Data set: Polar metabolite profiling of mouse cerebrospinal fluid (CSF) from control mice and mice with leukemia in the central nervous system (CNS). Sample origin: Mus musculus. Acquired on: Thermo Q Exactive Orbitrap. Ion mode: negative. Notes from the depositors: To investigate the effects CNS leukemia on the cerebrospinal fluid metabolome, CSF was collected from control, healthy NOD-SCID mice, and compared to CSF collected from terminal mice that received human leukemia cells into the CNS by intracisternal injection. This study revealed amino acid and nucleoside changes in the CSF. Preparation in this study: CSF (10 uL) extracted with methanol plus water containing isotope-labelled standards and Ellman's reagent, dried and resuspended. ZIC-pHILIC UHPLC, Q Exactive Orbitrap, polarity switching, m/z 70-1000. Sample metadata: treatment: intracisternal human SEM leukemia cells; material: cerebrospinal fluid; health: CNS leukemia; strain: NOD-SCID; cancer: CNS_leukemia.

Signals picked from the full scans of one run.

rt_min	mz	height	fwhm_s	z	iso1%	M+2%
0.10	123.056	8.9e5	45	-	-	-
0.33	88.004	9.0e5	25	-	-	-
0.40	129.019	2.0e6	16	-	-	-
0.40	75.009	1.4e6	22	-	-	-
0.40	123.902	9.1e5	21	-	-	-
0.53	123.902	8.5e5	77	-	-	-
0.68	75.009	1.3e6	27	-	-	-
0.73	147.030	2.6e6	9	-	-	-
0.75	128.035	3.1e6	10	-	-	-
0.75	117.019	1.9e6	60	-	-	-
0.75	138.020	9.2e5	21	-	-	-
0.78	109.041	7.8e5	76	-	-	-
1.00	123.056	7.8e5	56	-	-	-
1.08	128.035	3.0e6	117	-	-	-
1.08	75.009	1.1e6	21	-	-	-
1.11	94.981	6.1e6	21	-	-	-
1.11	88.004	8.4e5	68	-	-	-
1.14	100.986	5.5e5	55	-	-	-
1.57	109.041	6.7e5	15	-	-	-
1.66	96.970	1.1e6	165	-	-	-
1.71	362.971	7.2e5	8	-	-	-
1.71	412.967	6.3e5	6	-	-	-
1.73	300.939	6.0e6	8	-	-	-
1.73	325.185	3.6e6	10	1	19	7
1.73	165.041	1.2e6	13	-	-	-
1.73	318.980	1.1e6	7	-	-	-
1.73	154.996	8.1e5	6	-	-	-
1.73	268.983	7.8e5	6	-	-	-
1.73	516.030	7.6e5	5	-	-	-
1.75	583.362	4.7e5	14	-	-	-
1.75	671.985	4.7e5	3	-	-	-
1.76	690.159	1.1e6	9	-	-	-
1.76	298.926	9.6e5	5	-	-	-
1.76	615.923	8.3e5	7	-	-	-
1.76	298.961	8.0e5	3	-	-	-
1.76	151.981	7.5e5	8	-	-	-
1.78	265.148	4.7e6	10	1	17	-
1.79	280.952	3.6e6	6	-	-	-
1.79	689.156	3.1e6	10	-	-	-
1.79	224.002	2.0e6	11	-	-	-
1.79	365.988	1.7e6	13	-	-	-
1.79	218.986	1.4e6	6	-	-	-
1.79	266.032	1.3e6	14	-	-	-
1.79	309.153	1.2e6	13	-	-	-
1.79	226.009	1.1e6	6	-	-	-
1.79	269.131	1.0e6	9	-	-	-
1.79	300.947	9.7e5	8	-	-	-
1.79	290.990	9.6e5	14	-	-	-
1.79	373.992	8.9e5	11	-	-	-
1.79	661.122	7.7e5	6	-	-	-
1.79	313.079	7.5e5	13	-	-	-
1.79	816.035	7.3e5	9	-	-	-
1.79	437.953	7.2e5	8	-	-	-
1.79	312.973	7.0e5	6	-	-	-
1.79	262.976	6.3e5	4	-	-	-
1.79	225.010	6.0e5	5	-	-	-
1.79	278.983	5.9e5	7	-	-	-
1.79	283.265	5.6e5	5	-	-	-
1.81	420.034	5.3e6	13	1	16	-
1.81	456.964	1.9e6	8	-	-	-
1.81	276.988	4.9e6	12	-	-	-
1.81	244.009	2.7e6	13	-	-	-
1.81	153.999	2.4e6	8	-	-	-
1.81	348.038	1.8e6	9	-	-	-
1.81	410.979	1.7e6	11	-	-	-
1.81	798.252	1.6e6	13	-	-	-
1.81	388.061	1.5e6	8	-	-	-
1.81	383.008	1.5e6	6	-	-	-
1.81	336.021	1.4e6	12	-	-	-
1.81	749.193	1.4e6	5	-	-	-
1.81	295.138	1.3e6	7	-	-	-
1.81	94.224	1.2e6	13	-	-	-
1.81	341.061	1.2e6	6	-	-	-
1.81	353.974	1.1e6	9	-	-	-
1.81	363.978	1.0e6	14	-	-	-
1.81	135.986	1.0e6	9	-	-	-
1.81	485.992	9.5e5	12	-	-	-
1.81	223.101	9.4e5	10	-	-	-
1.81	179.017	8.8e5	14	-	-	-
1.81	283.138	8.8e5	8	-	-	-
1.81	230.994	8.1e5	8	-	-	-
1.81	94.335	7.4e5	14	-	-	-
1.81	306.027	6.9e5	9	-	-	-
1.81	94.337	6.7e5	6	-	-	-
1.81	267.025	5.0e5	11	-	-	-
1.83	334.001	1.2e6	8	-	-	-
1.83	316.011	7.7e5	8	-	-	-
1.83	693.139	4.7e5	8	-	-	-
1.84	408.981	5.5e6	12	-	-	-
1.84	391.025	3.6e6	11	1	17	-
1.84	180.012	3.6e6	13	-	-	-
1.84	878.977	3.0e6	11	-	-	-
1.84	350.017	2.7e6	12	-	-	-
1.84	94.226	2.5e6	11	-	-	-
1.84	123.999	2.4e6	13	-	-	-
1.84	260.993	2.4e6	13	-	-	-
1.84	105.751	2.1e6	14	-	-	-
1.84	868.987	2.1e6	14	-	-	-
1.84	305.019	2.0e6	10	-	-	-
1.84	815.032	2.0e6	11	-	-	-
1.84	426.988	2.0e6	11	-	-	-
1.84	423.228	2.0e6	8	-	-	-
1.84	506.979	1.9e6	21	-	-	-
1.84	382.998	1.8e6	11	-	-	-
1.84	337.013	1.7e6	5	-	-	-
1.84	259.985	1.6e6	12	-	-	-
1.84	366.982	1.6e6	13	-	-	-
1.84	257.990	1.5e6	15	-	-	-
1.84	94.753	1.5e6	13	-	-	-
1.84	852.004	1.4e6	13	-	-	-
1.84	305.975	1.4e6	11	-	-	-
1.84	847.088	1.3e6	6	-	-	-
1.84	832.987	1.3e6	11	-	-	-
1.84	633.091	1.2e6	9	-	-	-
1.84	422.759	9.7e5	12	-	-	-
1.84	880.974	8.2e5	11	-	-	-
1.84	346.033	7.8e5	10	-	-	-
1.84	289.980	7.7e5	6	-	-	-
1.84	108.004	6.6e5	17	-	-	-
1.84	229.987	5.8e5	5	-	-	-
1.87	94.113	3.6e6	8	-	-	-
1.87	455.972	3.4e6	14	-	-	-
1.87	228.022	2.4e6	7	-	-	-
1.87	226.006	2.2e6	12	-	-	-
1.87	209.085	1.5e6	9	-	-	-
1.87	168.966	1.4e6	16	-	-	-
1.87	122.991	1.1e6	16	-	-	-
1.87	88.988	8.3e5	107	-	-	-
1.87	416.948	8.1e5	18	-	-	-
1.87	107.991	6.8e5	14	-	-	-
1.87	243.011	5.8e5	6	-	-	-
1.87	225.929	5.2e5	4	-	-	-
1.89	309.171	3.1e6	11	1	16	-
1.89	426.999	2.2e6	12	-	-	-
1.89	185.969	1.9e6	14	-	-	-
1.89	239.060	1.3e6	7	-	-	-
1.89	422.770	1.2e6	12	-	-	-
1.89	275.006	1.1e6	5	-	-	-
1.89	619.076	1.1e6	7	-	-	-
1.89	269.139	1.0e6	12	-	-	-
1.89	195.070	8.3e5	13	-	-	-
1.89	168.989	8.2e5	11	-	-	-
1.89	156.001	7.5e5	11	-	-	-
1.89	438.991	5.4e5	8	-	-	-
1.89	334.972	4.9e5	8	-	-	-
1.89	303.016	4.7e5	6	-	-	-
1.91	698.010	8.8e5	7	-	-	-
1.92	393.023	5.0e6	13	1	17	-
1.92	350.985	3.1e6	13	1	19	-
1.92	456.974	2.6e6	9	-	-	-
1.92	349.978	2.5e6	8	-	-	-
1.92	551.955	2.2e6	7	-	-	-
1.92	212.002	1.9e6	16	-	-	-
1.92	458.969	1.5e6	11	-	-	-
1.92	226.029	1.3e6	5	-	-	-
1.92	583.931	1.3e6	12	1	28	49
1.92	185.155	1.2e6	11	-	-	-
1.92	251.483	1.1e6	8	-	-	-
1.92	210.041	1.0e6	17	-	-	-
1.92	332.975	8.4e5	11	-	-	-
1.92	199.170	7.8e5	13	-	-	-
1.92	244.017	6.7e5	14	-	-	-
1.92	409.985	6.3e5	16	-	-	-
1.92	619.977	6.3e5	6	-	-	-
1.92	199.983	6.0e5	25	-	-	-
1.92	309.985	5.5e5	11	-	-	-
1.92	249.150	5.3e5	8	-	-	-
1.92	351.019	4.7e5	3	-	-	-
1.92	98.967	4.7e5	88	-	-	-
1.92	620.079	4.7e5	5	-	-	-
1.95	171.139	5.3e6	13	-	-	-
1.95	503.973	2.4e6	11	1	25	42
1.95	352.982	1.8e6	16	-	-	-
1.95	273.478	1.1e6	11	-	-	-
1.95	239.096	1.0e6	8	-	-	-
1.95	457.977	9.0e5	5	-	-	-
1.95	375.997	7.9e5	8	-	-	-
1.95	136.033	5.6e5	80	-	-	-
1.96	253.145	7.9e5	11	-	-	-
1.97	639.901	1.8e6	12	1	24	15
1.97	272.096	1.4e6	7	-	-	-
1.97	296.036	1.3e6	8	-	-	-
1.97	423.035	1.1e6	5	-	-	-
1.97	605.059	1.0e6	8	-	-	-
1.97	236.484	5.0e5	7	-	-	-
1.99	376.974	1.7e6	10	1	16	-
1.99	515.991	5.7e5	13	-	-	-
2.00	230.997	5.2e6	7	1	10	5
2.00	165.041	3.2e6	11	-	-	-
2.00	356.960	1.3e6	11	-	-	-
2.00	181.054	1.2e6	10	-	-	-
2.00	770.060	1.1e6	10	1	50	-
2.00	175.088	1.0e6	11	-	-	-
2.00	138.002	9.0e5	11	-	-	-
2.00	303.065	7.2e5	7	-	-	-
2.00	323.000	5.4e5	5	-	-	-
2.00	211.134	5.3e5	13	-	-	-
2.00	257.982	5.1e5	10	-	-	-
2.00	209.095	5.1e5	8	-	-	-
2.00	252.061	4.7e5	11	-	-	-
2.03	354.963	3.9e6	10	1	15	-
2.03	302.061	3.6e6	11	-	-	-
2.03	454.986	1.6e6	10	-	-	-
2.03	212.012	1.4e6	8	-	-	-
2.03	332.984	1.0e6	11	-	-	-
2.03	244.029	8.1e5	8	-	-	-
2.03	778.971	6.0e5	10	-	-	-
2.04	591.945	1.6e6	11	1	25	14
2.04	591.043	6.9e5	5	-	-	-
2.04	443.172	4.8e5	11	-	-	-
2.05	575.950	1.9e6	11	1	25	-
2.05	425.004	1.7e6	3	-	-	-
2.05	167.038	1.3e6	14	-	-	-
2.05	449.049	6.5e5	12	1	20	-
2.07	250.064	1.3e6	13	-	-	-
2.08	344.027	6.5e5	8	-	-	-
2.08	279.045	4.9e5	8	-	-	-
2.08	472.979	4.7e5	11	1	27	-
2.10	682.016	3.2e6	6	1	32	16
2.10	389.128	7.5e5	7	1	20	-
2.10	168.984	5.8e6	8	-	-	-
2.10	185.987	3.3e6	8	1	7	-
2.10	242.176	2.6e6	5	1	12	-
2.10	208.044	2.5e6	8	-	-	-
2.10	185.028	2.3e6	8	-	-	-
2.10	517.023	1.5e6	5	1	30	-
2.10	233.076	9.2e5	13	-	-	-
2.10	255.045	6.8e5	5	-	-	-
2.10	137.978	6.8e5	8	-	-	-
2.10	139.994	6.6e5	8	-	-	-
2.10	154.981	6.3e5	10	-	-	-
2.10	390.041	6.1e5	7	1	11	-
2.10	82.996	4.8e5	6	-	-	-
2.13	197.996	2.3e6	8	-	-	-
2.13	275.136	1.4e6	8	1	10	-
2.13	321.001	1.2e6	13	-	-	-
2.13	259.011	9.0e5	6	-	-	-
2.13	180.030	7.2e5	11	-	-	-
2.13	393.982	6.9e5	10	-	-	-
2.13	199.994	6.2e5	8	-	-	-
2.13	289.932	5.7e5	8	-	-	-
2.15	517.990	2.1e6	13	1	22	34
2.15	697.216	1.1e6	5	1	37	14
2.16	299.041	3.5e6	12	1	12	-
2.16	304.113	3.3e6	6	1	17	4
2.16	481.998	1.4e6	5	1	15	-
2.16	246.039	1.1e6	6	-	-	-
2.16	237.125	1.1e6	9	1	20	-
2.16	209.009	1.1e6	13	-	-	-
2.16	561.971	8.6e5	8	1	24	8
2.16	171.103	8.2e5	10	-	-	-
2.16	312.055	8.0e5	8	-	-	-
2.16	258.120	6.1e5	4	-	-	-
2.16	285.126	5.5e5	6	-	-	-
2.16	252.080	5.3e5	18	-	-	-
2.16	315.143	5.2e5	5	-	-	-
2.16	513.995	5.1e5	5	1	29	-
2.16	435.034	5.1e5	8	1	28	-
2.16	224.057	4.7e5	8	-	-	-
2.18	646.988	3.3e6	6	1	28	17
2.18	394.118	2.6e6	8	1	20	41
2.18	577.028	9.6e5	8	1	38	-
2.18	496.067	5.1e5	5	-	-	-
2.18	661.058	4.9e6	6	1	37	11
2.18	115.077	3.4e6	22	-	-	-
2.18	207.041	5.4e5	11	-	-	-
2.21	197.009	1.9e6	13	-	-	-
2.24	107.062	4.2e6	10	-	-	-
2.24	155.019	6.5e5	16	-	-	-
2.26	208.025	1.4e6	16	-	-	-
2.26	135.051	1.1e6	6	-	-	-
2.26	275.013	1.1e6	8	1	16	-
2.29	89.025	1.7e6	6	-	-	-
2.29	391.082	7.5e5	13	-	-	-
2.32	135.052	1.1e6	8	-	-	-
2.32	154.026	6.1e5	14	-	-	-
2.34	477.117	5.4e5	20	-	-	-
2.34	135.098	5.3e5	14	-	-	-
2.34	239.020	4.7e5	12	-	-	-
2.37	155.986	5.8e6	16	1	6	30
2.37	151.051	5.5e6	30	1	7	-
2.37	129.056	2.7e6	26	-	-	-
2.37	135.062	1.6e6	30	-	-	-
2.37	497.093	1.6e6	26	-	-	-
2.37	259.034	1.2e6	30	-	-	-
2.37	126.996	1.1e6	16	-	-	-
2.37	140.035	8.4e5	32	-	-	-
2.37	121.077	8.1e5	19	-	-	-
2.37	152.036	6.3e5	46	-	-	-
2.37	197.049	6.0e5	21	-	-	-
2.37	229.023	6.0e5	32	-	-	-
2.37	125.988	5.6e5	14	-	-	-
2.37	197.013	4.7e5	13	-	-	-
2.40	199.976	1.6e6	16	-	-	-
2.40	253.047	1.2e6	26	-	-	-
2.40	145.077	7.3e5	29	-	-	-
2.40	491.106	6.4e5	26	1	46	-
2.40	257.030	5.6e5	18	-	-	-
2.40	285.026	5.3e5	16	-	-	-
2.42	236.049	1.2e6	19	-	-	-
2.42	238.064	1.1e6	18	-	-	-
2.42	137.063	7.4e5	29	-	-	-
2.42	112.986	6.5e5	13	-	-	-
2.42	201.973	6.4e5	13	-	-	-
2.42	370.050	6.2e5	22	-	-	-
2.42	135.014	5.5e5	27	-	-	-
2.45	120.067	1.6e6	13	-	-	-
2.45	108.065	4.7e5	27	-	-	-
2.47	396.961	5.5e5	4	1	15	-
2.48	136.054	1.7e6	32	-	-	-
2.48	193.025	1.4e6	14	-	-	-
2.48	109.041	1.3e6	30	-	-	-
2.48	119.062	1.0e6	14	-	-	-
2.48	150.043	8.7e5	27	-	-	-
2.48	108.046	7.0e5	35	-	-	-
2.48	134.049	6.6e5	27	-	-	-
2.48	199.007	5.2e5	13	-	-	-
2.50	462.045	2.7e6	28	-	-	-
2.50	178.984	8.6e5	21	-	-	-
2.50	112.040	7.1e5	34	-	-	-
2.53	107.062	5.9e6	11	-	-	-
2.53	94.981	5.8e6	8	-	-	-
2.53	369.047	3.8e6	21	-	-	-
2.53	129.019	3.0e6	38	-	-	-
2.53	167.046	1.7e6	30	1	17	-
2.53	137.036	1.6e6	51	-	-	-
2.53	122.025	1.3e6	67	-	-	-
2.53	149.000	1.0e6	10	-	-	-
2.53	150.039	1.0e6	32	-	-	-
2.53	106.017	7.6e5	32	-	-	-
2.53	105.046	6.8e5	35	-	-	-
2.53	477.036	5.6e5	16	-	-	-
2.53	172.052	5.4e5	18	-	-	-
2.56	133.041	2.4e6	34	-	-	-
2.56	317.052	2.1e6	17	1	17	-
2.56	151.040	1.6e6	14	-	-	-
2.56	172.991	1.6e6	10	-	-	-
2.56	393.050	1.0e6	28	-	-	-
2.56	139.052	7.2e5	32	-	-	-
2.56	137.061	6.3e5	29	-	-	-
2.56	148.988	6.0e5	6	-	-	-
2.58	172.025	6.9e5	13	-	-	-
2.61	362.994	1.6e6	22	1	15	-
2.61	135.062	1.3e6	16	-	-	-
2.61	178.984	9.9e5	11	-	-	-
2.61	135.099	5.2e5	18	-	-	-
2.64	91.022	2.6e6	14	-	-	-
2.64	171.012	1.9e6	16	1	12	-
2.64	123.010	8.6e5	18	-	-	-
2.64	149.000	8.5e5	13	-	-	-
2.64	179.056	8.2e5	14	-	-	-
2.64	329.052	7.0e5	21	-	-	-
2.64	483.023	6.6e5	26	-	-	-
2.66	83.014	4.8e6	5	-	-	-
2.66	225.041	1.9e6	11	-	-	-
2.66	515.982	1.8e6	30	1	25	-
2.66	179.001	1.1e6	6	-	-	-
2.66	257.982	1.0e6	5	-	-	-
2.66	477.008	8.4e5	21	-	-	-
2.66	178.999	7.3e5	6	-	-	-
2.69	85.030	9.1e5	40	-	-	-
2.69	165.993	7.0e5	73	-	-	-
2.72	353.052	2.3e6	15	-	-	-
2.72	226.036	1.2e6	22	-	-	-
2.72	381.982	1.2e6	13	-	-	-
2.72	209.003	1.0e6	32	-	-	-
2.72	139.007	7.8e5	13	-	-	-
2.72	355.031	7.8e5	16	-	-	-
2.72	121.983	7.4e5	75	-	-	-
2.72	279.015	5.6e5	14	-	-	-
2.72	139.023	4.8e5	59	-	-	-
2.74	220.019	4.8e6	75	-	-	-
2.74	151.005	1.8e6	70	-	-	-
2.74	178.986	1.4e6	10	-	-	-
2.74	131.071	1.4e6	27	-	-	-
2.74	178.984	1.3e6	18	-	-	-
2.74	179.992	1.2e6	73	-	-	-
2.74	181.062	7.9e5	67	-	-	-
2.77	204.124	7.2e5	16	-	-	-
2.77	148.988	6.8e5	10	-	-	-
2.77	135.002	5.5e5	65	-	-	-
2.80	138.020	5.7e6	29	-	-	-
2.80	257.982	5.5e6	3	-	-	-
2.80	306.986	5.2e6	3	1	9	8
2.80	364.992	1.9e6	3	-	-	-
2.80	197.009	1.8e6	19	-	-	-
2.80	259.985	1.1e6	5	-	-	-
2.80	350.976	9.8e5	3	1	16	-
2.80	180.996	6.2e5	72	-	-	-
2.82	109.041	1.4e6	18	-	-	-
2.82	295.010	1.2e6	16	1	14	-
2.82	179.000	1.0e6	10	-	-	-
2.82	127.051	7.4e5	16	-	-	-
2.82	149.000	6.9e5	10	-	-	-
2.82	148.023	5.5e5	72	-	-	-
2.82	133.051	5.0e5	18	-	-	-
2.85	129.019	3.5e6	56	-	-	-
2.85	195.004	3.1e6	78	-	-	-
2.85	154.999	1.8e6	14	-	-	-
2.85	257.982	8.3e5	3	-	-	-
